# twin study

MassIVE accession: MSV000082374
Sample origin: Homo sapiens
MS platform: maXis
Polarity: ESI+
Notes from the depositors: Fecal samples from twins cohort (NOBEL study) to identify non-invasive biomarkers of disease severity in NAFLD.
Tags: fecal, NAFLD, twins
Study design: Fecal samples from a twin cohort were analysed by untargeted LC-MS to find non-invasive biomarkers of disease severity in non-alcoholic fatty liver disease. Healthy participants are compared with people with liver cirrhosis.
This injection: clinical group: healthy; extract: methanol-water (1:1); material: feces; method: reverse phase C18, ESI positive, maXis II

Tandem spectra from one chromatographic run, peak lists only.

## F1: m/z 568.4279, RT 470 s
83.0854 24
93.0689 34
95.0819 32
119.0879 28
121.0977 32
128.0630 21
133.0998 24
143.0861 37
145.0999 31
147.1181 51
157.0980 37
159.1180 28
161.1306 21
165.0654 22
169.1046 25
171.1152 34
175.1428 20
187.1481 20
195.1159 21
208.1223 23
211.1420 23
235.1462 21
240.1817 21
338.2590 48
476.3589 42
477.3560 33
566.5634 32
568.4321 100

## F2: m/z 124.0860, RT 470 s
100.9428 10
124.0858 100

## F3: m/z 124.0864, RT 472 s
83.0583 16
124.0871 100

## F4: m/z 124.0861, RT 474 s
107.0581 7
124.0861 100

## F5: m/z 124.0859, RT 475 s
122.9692 5
123.0947 10
124.0253 8
124.0510 7
124.0864 100

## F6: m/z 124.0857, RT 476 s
82.0537 5
83.0581 7
94.0284 5
107.0633 9
124.0844 100

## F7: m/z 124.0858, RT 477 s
123.0838 7
123.9597 4
124.0873 100

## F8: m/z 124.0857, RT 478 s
83.0571 5
115.9627 11
117.9899 2
124.0864 100

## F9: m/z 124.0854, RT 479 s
83.0593 5
107.0584 7
124.0852 100

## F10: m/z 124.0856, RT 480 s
80.0478 3
83.0500 5
83.0682 3
124.0860 100

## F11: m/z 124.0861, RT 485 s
107.0721 7
124.0850 100

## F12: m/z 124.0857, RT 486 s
83.0546 9
124.0861 100

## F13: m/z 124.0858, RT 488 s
83.0547 8
124.0871 100

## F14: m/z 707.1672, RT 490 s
184.0749 4
208.0316 4
223.0631 10
225.0434 8
227.0437 4
267.0006 5
283.0339 7
297.0854 6
299.0662 8
300.0626 4
301.0598 5
355.0745 11
356.0703 6
357.0688 5
371.1025 7
372.1047 7
373.1025 12
374.0996 6
375.0899 4
430.0906 6
431.0937 6
432.0912 4
445.1186 5
447.1236 7
505.1067 4
703.5123 4
705.6184 4
707.1680 100

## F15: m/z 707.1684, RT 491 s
91.0572 4
209.0072 3
223.0639 12
224.0630 6
225.0432 10
226.0431 5
227.0351 4
266.9921 3
267.9951 4
282.0561 3
285.0089 5
286.0105 3
299.0656 8
300.0613 8
355.0685 9
356.0675 7
357.0656 12
360.0251 3
371.1014 12
372.1047 10
373.0980 16
375.0960 3
430.0876 4
431.0874 7
432.0940 3
445.1150 3
448.1243 5
707.1697 100

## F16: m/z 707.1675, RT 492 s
160.1352 4
167.0617 4
168.0565 6
184.0697 11
223.0615 3
225.0465 10
226.0410 7
227.0381 6
281.0456 3
285.0083 10
298.0782 6
299.0664 9
300.0680 5
355.0710 5
356.0680 8
357.0690 16
360.0194 4
371.0956 7
372.1080 9
373.0985 9
429.0830 6
431.0827 6
447.1263 6
579.9855 4
704.5597 4
704.6012 4
705.6360 4
707.1680 100

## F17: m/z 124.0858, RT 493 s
83.0608 5
84.0412 10
124.0855 100

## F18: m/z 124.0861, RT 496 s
83.0583 3
124.0868 100

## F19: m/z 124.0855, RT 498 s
83.0607 5
124.0861 100

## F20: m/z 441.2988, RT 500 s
83.0480 83
119.0885 60
121.1028 45
127.0399 55
139.0945 100
147.0986 45
189.0849 36
203.1415 50
241.1281 45
251.0753 45
289.2865 38
307.3078 50
315.1395 55
399.3749 33
436.0178 26
438.3770 40
439.3737 38

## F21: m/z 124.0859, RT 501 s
83.0588 17
124.0859 100

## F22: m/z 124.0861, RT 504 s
123.0734 10
123.0948 8
124.0337 7
124.0854 100
124.1064 11

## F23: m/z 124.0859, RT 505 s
123.0918 10
123.9605 8
124.0350 14
124.0865 100

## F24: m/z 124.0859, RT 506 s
122.9674 3
123.0741 9
123.0925 13
124.0853 100

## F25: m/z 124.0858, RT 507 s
83.0611 5
107.0547 3
124.0861 100

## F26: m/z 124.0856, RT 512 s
100.9512 4
124.0862 100

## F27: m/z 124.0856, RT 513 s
83.0588 5
107.0539 2
124.0857 100

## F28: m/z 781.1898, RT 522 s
167.0542 17
223.0630 10
225.0467 38
226.0468 11
227.0366 22
266.9943 16
283.0483 10
285.0114 28
286.0079 21
287.0123 15
299.0620 41
300.0699 17
301.0592 15
355.0745 15
356.0737 35
357.0674 17
359.0263 12
361.0301 14
371.0974 25
372.0997 15
373.1041 20
430.0861 11
431.0804 14
446.1284 14
447.1252 18
448.1212 10
449.1207 10
781.1866 100

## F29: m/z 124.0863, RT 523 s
83.0581 10
124.0857 100

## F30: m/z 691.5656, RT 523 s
95.0847 3
111.1116 5
116.0595 4
117.0826 3
123.0358 3
148.1234 3
177.0757 3
177.1646 4
195.0900 4
198.0826 4
223.0971 3
239.0860 4
273.1392 3
363.2476 3
425.3561 3
457.3238 3
461.3308 4
463.3568 13
464.3602 4
489.3743 3
517.5307 4
552.5364 8
553.5405 6
554.5502 3
587.5292 3
635.6213 3
642.8878 4
691.5627 100

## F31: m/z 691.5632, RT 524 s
91.0511 2
142.0830 3
149.1007 3
151.1035 3
158.0938 2
160.1348 2
189.1662 3
191.1019 2
201.1591 2
227.0898 5
250.2580 3
277.1945 3
348.2743 2
368.2612 2
410.2992 2
428.3134 2
448.3144 2
463.3554 18
464.3575 3
529.5244 3
552.4751 2
552.5267 7
553.5282 3
572.5754 2
576.4567 2
688.4657 2
688.7073 3
691.5601 100

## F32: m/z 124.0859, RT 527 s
83.0583 11
124.0866 100

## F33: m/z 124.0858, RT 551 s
83.0581 9
84.0573 6
95.0629 5
124.0847 100

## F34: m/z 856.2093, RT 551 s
149.0420 16
207.0342 20
223.0605 22
225.0374 33
225.0648 28
226.0478 15
227.0224 15
283.0397 23
285.0060 25
286.0126 23
287.0079 28
299.0635 46
301.0605 33
303.0145 15
355.0667 53
356.0726 35
357.0751 24
358.0688 15
359.0223 17
361.0301 18
371.1068 36
372.1008 29
373.0994 28
431.0891 21
445.1266 23
446.1250 17
447.1188 15
856.2100 100

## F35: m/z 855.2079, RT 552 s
167.0589 16
181.0600 15
212.9100 14
221.0973 14
223.0605 33
225.0403 64
225.0612 35
227.0324 28
285.0099 30
287.0123 22
299.0594 100
300.0717 19
301.0566 14
355.0736 43
356.0697 55
357.0661 25
360.0185 25
371.1010 66
372.0980 14
373.0958 28
375.0988 14
410.2728 14
429.0914 21
445.1281 15
446.1135 41
492.4837 14
853.6064 14
855.2074 87

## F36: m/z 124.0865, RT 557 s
100.9485 5
124.0877 100

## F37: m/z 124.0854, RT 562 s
83.0575 5
124.0851 100

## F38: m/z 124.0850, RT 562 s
83.0582 9
124.0842 100

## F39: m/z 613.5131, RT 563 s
135.0791 3
150.1364 2
166.9968 3
178.1642 2
217.1930 3
223.0907 3
238.2264 4
246.2343 3
252.1855 2
295.1453 2
302.2838 4
304.2147 2
309.1496 4
311.1138 3
332.3104 3
333.2786 4
335.3097 3
370.2946 2
371.2451 4
512.4440 2
537.2578 2
565.4890 2
594.5886 3
610.4849 3
610.5619 6
611.5030 3
613.5151 100

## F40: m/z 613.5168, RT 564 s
114.0868 1
122.0667 1
135.1134 2
181.0785 3
193.0839 1
204.1797 2
226.2389 2
240.2718 1
303.2108 2
303.2345 2
322.1379 2
327.2527 2
333.2713 1
341.1532 2
356.2595 2
375.2520 1
428.7817 2
455.2154 2
471.0131 1
510.7393 2
568.5328 1
575.4063 2
595.7455 2
599.5487 1
611.2983 1
611.5286 2
611.5596 3
613.5167 100

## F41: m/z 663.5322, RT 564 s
95.0887 6
121.1010 4
138.0521 4
149.1264 5
187.1615 4
199.0930 4
249.1059 4
266.2884 8
281.0348 5
337.1028 4
350.3328 5
379.3051 4
387.3765 5
407.3482 7
420.2369 6
463.2648 5
463.3663 15
464.3645 5
465.3353 6
496.9385 4
627.4290 4
659.6326 4
660.5998 5
660.6350 5
661.5054 8
661.5947 9
661.6429 4
663.5339 100

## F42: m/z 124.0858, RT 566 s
83.0580 18
124.0856 100

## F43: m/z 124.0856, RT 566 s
83.0605 7
97.0800 10
124.0871 100

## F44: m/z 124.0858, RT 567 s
80.0465 6
83.0595 7
84.0425 7
107.0598 4
124.0854 100

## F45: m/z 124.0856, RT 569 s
81.0586 4
83.0588 12
112.0410 2
124.0858 100

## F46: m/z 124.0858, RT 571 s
123.0522 7
123.0811 12
123.1171 4
123.9608 14
124.0865 100
124.1193 3

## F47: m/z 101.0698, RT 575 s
80.0053 13
101.0680 100

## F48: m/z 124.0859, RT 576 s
84.0541 6
124.0860 100

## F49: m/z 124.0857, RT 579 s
123.0914 12
123.9660 2
124.0379 5
124.0860 100

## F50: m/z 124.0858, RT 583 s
97.0732 2
124.0854 100
